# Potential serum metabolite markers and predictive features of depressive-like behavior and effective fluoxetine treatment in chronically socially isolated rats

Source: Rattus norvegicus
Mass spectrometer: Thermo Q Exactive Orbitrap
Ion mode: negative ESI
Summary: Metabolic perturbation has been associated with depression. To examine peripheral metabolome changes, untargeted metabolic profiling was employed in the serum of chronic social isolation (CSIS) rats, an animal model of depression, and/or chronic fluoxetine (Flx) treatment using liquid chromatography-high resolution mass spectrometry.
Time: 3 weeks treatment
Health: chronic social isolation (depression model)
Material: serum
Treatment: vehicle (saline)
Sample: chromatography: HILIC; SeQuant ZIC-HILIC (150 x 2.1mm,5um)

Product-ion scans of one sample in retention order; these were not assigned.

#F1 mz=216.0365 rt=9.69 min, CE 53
big peaks (> 30 %): m/z 216.037
mid-size peaks (5–30 %): m/z 69.929	85.379	81.189	76.652

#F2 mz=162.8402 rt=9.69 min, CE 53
big peaks (> 30 %): m/z 162.840

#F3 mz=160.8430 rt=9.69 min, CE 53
big peaks (> 30 %): m/z 160.843
small peaks (≤ 5 %): m/z 71.014	85.030	59.014	113.026	57.034	73.030

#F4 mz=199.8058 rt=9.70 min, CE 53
big peaks (> 30 %): m/z 162.840	164.837	199.806
mid-size peaks (5–30 %): m/z 110.015
small peaks (≤ 5 %): m/z 74.880

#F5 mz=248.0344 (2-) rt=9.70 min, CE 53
big peaks (> 30 %): m/z 121.031	79.958	119.051	321.043
mid-size peaks (5–30 %): m/z 93.035	135.047	59.014	241.088	160.020	91.056	71.014	234.144	80.965	99.010	192.833	201.453	109.027	225.288

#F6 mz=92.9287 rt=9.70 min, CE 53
big peaks (> 30 %): m/z 92.929
mid-size peaks (5–30 %): m/z 71.424	60.260	85.646	50.276	61.554	51.272

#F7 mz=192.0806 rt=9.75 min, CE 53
big peaks (> 30 %): m/z 94.104	54.745	55.289

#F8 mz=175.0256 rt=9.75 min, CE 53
big peaks (> 30 %): m/z 87.009
mid-size peaks (5–30 %): m/z 69.034	85.260	128.288	66.173	55.046	63.669

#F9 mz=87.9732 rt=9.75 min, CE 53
big peaks (> 30 %): m/z 79.457	67.607	86.111	70.946	71.102

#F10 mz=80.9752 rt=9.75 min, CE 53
big peaks (> 30 %): m/z 52.409	69.188	50.330

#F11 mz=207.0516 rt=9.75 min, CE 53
big peaks (> 30 %): m/z 87.009	91.975	89.010	91.116	187.005	54.032	81.004	58.973

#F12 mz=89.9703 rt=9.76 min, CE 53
big peaks (> 30 %): m/z 55.898	73.811	70.693	54.171	69.483

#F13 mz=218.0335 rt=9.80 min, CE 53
big peaks (> 30 %): m/z 118.114	74.745	75.173	90.297	83.534	62.292	84.463

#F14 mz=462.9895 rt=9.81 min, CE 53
big peaks (> 30 %): m/z 70.946	91.974	325.865	59.084	72.943	324.224	369.419	176.919	75.074

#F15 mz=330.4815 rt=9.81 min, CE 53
big peaks (> 30 %): m/z 70.946	91.972	232.818	72.944	203.802	53.060

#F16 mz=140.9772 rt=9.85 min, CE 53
big peaks (> 30 %): m/z 70.946
mid-size peaks (5–30 %): m/z 122.317	91.554	85.372	51.213	50.164	59.209

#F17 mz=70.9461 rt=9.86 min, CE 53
big peaks (> 30 %): m/z 70.946
mid-size peaks (5–30 %): m/z 56.024	62.768

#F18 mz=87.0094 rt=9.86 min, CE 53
big peaks (> 30 %): m/z 87.009
mid-size peaks (5–30 %): m/z 66.047	59.727	61.408	63.841	59.784	51.063

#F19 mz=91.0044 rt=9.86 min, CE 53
big peaks (> 30 %): m/z 55.506	80.785	60.211	66.123

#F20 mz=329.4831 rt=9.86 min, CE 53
big peaks (> 30 %): m/z 70.946	91.975	179.151	167.984	68.000	52.995

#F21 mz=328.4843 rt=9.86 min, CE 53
big peaks (> 30 %): m/z 70.946	213.886	277.895	72.943	69.041

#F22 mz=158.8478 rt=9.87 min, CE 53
big peaks (> 30 %): m/z 158.848
mid-size peaks (5–30 %): m/z 102.621	59.502	75.437	52.920

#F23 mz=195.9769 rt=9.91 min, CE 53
big peaks (> 30 %): m/z 160.843
mid-size peaks (5–30 %): m/z 72.943	70.946
small peaks (≤ 5 %): m/z 89.971

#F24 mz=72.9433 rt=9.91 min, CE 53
big peaks (> 30 %): m/z 72.943	69.236	68.711
mid-size peaks (5–30 %): m/z 69.780	50.612

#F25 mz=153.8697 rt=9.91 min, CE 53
big peaks (> 30 %): m/z 153.870
mid-size peaks (5–30 %): m/z 79.010	56.999	85.937

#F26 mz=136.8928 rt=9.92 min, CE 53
big peaks (> 30 %): m/z 136.893	93.036	99.927
mid-size peaks (5–30 %): m/z 92.118

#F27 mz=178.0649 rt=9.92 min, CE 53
big peaks (> 30 %): m/z 155.162	96.442	171.263	102.662	100.155	97.113

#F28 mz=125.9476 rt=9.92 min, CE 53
big peaks (> 30 %): m/z 117.620	107.636	94.993	84.055	97.085	77.641	69.296

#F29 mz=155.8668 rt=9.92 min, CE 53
big peaks (> 30 %): m/z 155.868	81.021	147.167	81.177	81.263	104.465	59.770	94.299

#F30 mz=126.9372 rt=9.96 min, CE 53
big peaks (> 30 %): m/z 82.946
mid-size peaks (5–30 %): m/z 108.994	79.043

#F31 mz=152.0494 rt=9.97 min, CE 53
big peaks (> 30 %): m/z 122.070	125.661	64.625	63.208	74.199	51.406	64.349	57.728	71.279	50.165

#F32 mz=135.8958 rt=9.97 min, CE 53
big peaks (> 30 %): m/z 135.896	100.927
mid-size peaks (5–30 %): m/z 91.340	63.246	112.122	95.618	86.712	69.517	78.677	52.179

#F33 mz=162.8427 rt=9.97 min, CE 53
big peaks (> 30 %): m/z 162.840
small peaks (≤ 5 %): m/z 67.889	154.149

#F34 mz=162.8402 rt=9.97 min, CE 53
big peaks (> 30 %): m/z 162.840

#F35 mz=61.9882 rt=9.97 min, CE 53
big peaks (> 30 %): m/z 61.988

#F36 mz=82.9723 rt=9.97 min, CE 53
big peaks (> 30 %): m/z 66.959	65.073	68.881

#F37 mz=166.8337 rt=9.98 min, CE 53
big peaks (> 30 %): m/z 166.835
mid-size peaks (5–30 %): m/z 127.714	62.815	93.167	55.263	95.274	154.813	53.263	66.728	52.173

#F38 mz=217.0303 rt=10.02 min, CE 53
big peaks (> 30 %): m/z 217.030	59.014	82.084	66.932	85.890

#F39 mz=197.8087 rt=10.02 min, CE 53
big peaks (> 30 %): m/z 162.840	197.809	160.843
mid-size peaks (5–30 %): m/z 72.943

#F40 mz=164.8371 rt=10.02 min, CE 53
big peaks (> 30 %): m/z 164.837
small peaks (≤ 5 %): m/z 75.016

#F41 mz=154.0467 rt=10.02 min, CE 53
big peaks (> 30 %): m/z 91.975	76.445	57.486	98.112	111.743

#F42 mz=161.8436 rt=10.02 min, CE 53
big peaks (> 30 %): m/z 161.843
mid-size peaks (5–30 %): m/z 157.314	72.176	102.757	79.223	51.399	80.550	61.081	56.966

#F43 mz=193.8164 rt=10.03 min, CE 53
big peaks (> 30 %): m/z 70.946
mid-size peaks (5–30 %): m/z 87.973	158.848	193.816
small peaks (≤ 5 %): m/z 126.958	123.921

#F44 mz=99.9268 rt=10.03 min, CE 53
big peaks (> 30 %): m/z 99.927
mid-size peaks (5–30 %): m/z 95.882	70.915	63.906

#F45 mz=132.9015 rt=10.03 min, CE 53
big peaks (> 30 %): m/z 115.005	71.014	72.993	91.973
mid-size peaks (5–30 %): m/z 97.933	55.907

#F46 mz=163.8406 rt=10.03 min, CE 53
big peaks (> 30 %): m/z 163.841
mid-size peaks (5–30 %): m/z 113.953	59.907	89.048

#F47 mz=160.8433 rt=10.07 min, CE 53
big peaks (> 30 %): m/z 160.843
small peaks (≤ 5 %): m/z 90.979

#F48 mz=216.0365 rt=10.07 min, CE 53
big peaks (> 30 %): m/z 216.038	65.192	105.115	94.761	128.804	101.226	65.456	56.846

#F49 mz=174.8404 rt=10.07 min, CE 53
big peaks (> 30 %): m/z 87.009	174.841	88.121	90.034	109.127	58.969

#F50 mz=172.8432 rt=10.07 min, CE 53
big peaks (> 30 %): m/z 152.121	145.966	88.991	86.963	69.911

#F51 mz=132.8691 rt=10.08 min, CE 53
big peaks (> 30 %): m/z 132.869
mid-size peaks (5–30 %): m/z 97.932	71.014	115.005
small peaks (≤ 5 %): m/z 63.920	65.910

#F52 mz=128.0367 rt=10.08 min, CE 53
big peaks (> 30 %): m/z 128.037
small peaks (≤ 5 %): m/z 72.165	59.343	66.435	65.069	54.441

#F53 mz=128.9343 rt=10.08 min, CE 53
big peaks (> 30 %): m/z 84.944
mid-size peaks (5–30 %): m/z 85.030	66.687	53.433	52.506	69.487	74.635	126.166	101.300	63.328	62.648	57.267	56.800

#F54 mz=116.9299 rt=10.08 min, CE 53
big peaks (> 30 %): m/z 73.030	99.927
mid-size peaks (5–30 %): m/z 116.930	96.041	60.987	52.904

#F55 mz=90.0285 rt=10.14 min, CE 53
big peaks (> 30 %): m/z 90.028
small peaks (≤ 5 %): m/z 60.017	72.017	73.997	71.974

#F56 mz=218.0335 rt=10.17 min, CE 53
big peaks (> 30 %): m/z 91.974	140.445	128.910	73.803	55.230

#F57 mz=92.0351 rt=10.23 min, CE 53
big peaks (> 30 %): m/z 92.035
mid-size peaks (5–30 %): m/z 56.881
small peaks (≤ 5 %): m/z 69.516

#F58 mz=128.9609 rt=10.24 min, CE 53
big peaks (> 30 %): m/z 84.944
mid-size peaks (5–30 %): m/z 76.279	51.016	71.117

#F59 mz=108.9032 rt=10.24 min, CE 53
big peaks (> 30 %): m/z 108.903
mid-size peaks (5–30 %): m/z 91.557	87.928	63.267	60.034

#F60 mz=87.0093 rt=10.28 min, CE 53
big peaks (> 30 %): m/z 87.009
mid-size peaks (5–30 %): m/z 72.993	59.014	62.991
small peaks (≤ 5 %): m/z 53.960

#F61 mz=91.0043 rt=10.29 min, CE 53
big peaks (> 30 %): m/z 53.301	61.934	57.806

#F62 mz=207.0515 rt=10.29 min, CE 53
big peaks (> 30 %): m/z 87.009	195.805	136.246	150.663	120.225	82.481	84.954	122.615	61.757	71.852	57.857	63.439	55.280

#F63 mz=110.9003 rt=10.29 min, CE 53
big peaks (> 30 %): m/z 110.900	86.073	92.045
mid-size peaks (5–30 %): m/z 80.087

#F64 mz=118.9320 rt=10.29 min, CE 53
big peaks (> 30 %): m/z 59.014
mid-size peaks (5–30 %): m/z 71.014	72.993	60.000

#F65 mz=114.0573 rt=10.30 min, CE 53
big peaks (> 30 %): m/z 114.057
mid-size peaks (5–30 %): m/z 86.034	94.283
small peaks (≤ 5 %): m/z 72.300	54.011	58.867	54.351	52.811

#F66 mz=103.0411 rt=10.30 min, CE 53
big peaks (> 30 %): m/z 59.014	103.041
mid-size peaks (5–30 %): m/z 73.030	69.000	57.034

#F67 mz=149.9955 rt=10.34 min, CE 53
big peaks (> 30 %): m/z 149.996	106.006	141.840	73.690	50.171	57.420

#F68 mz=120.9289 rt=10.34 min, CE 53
big peaks (> 30 %): m/z 84.528	58.349	67.125	70.692	55.338

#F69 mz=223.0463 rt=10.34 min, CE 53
big peaks (> 30 %): m/z 122.670	131.334	164.878	125.205	60.999	84.407	74.488	59.832

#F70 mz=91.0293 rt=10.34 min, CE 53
big peaks (> 30 %): m/z 91.029
mid-size peaks (5–30 %): m/z 89.246	88.499	80.273	59.128

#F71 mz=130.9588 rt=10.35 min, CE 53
big peaks (> 30 %): m/z 87.046	85.066	63.960	70.880

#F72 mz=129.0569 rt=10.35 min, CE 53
big peaks (> 30 %): m/z 84.944	129.056	95.981
mid-size peaks (5–30 %): m/z 55.276	65.543	109.566	56.319	56.260

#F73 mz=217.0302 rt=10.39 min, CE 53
big peaks (> 30 %): m/z 112.749	124.840	182.611	95.127	129.579	141.640	83.311	51.719

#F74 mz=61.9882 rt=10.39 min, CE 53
big peaks (> 30 %): m/z 61.988
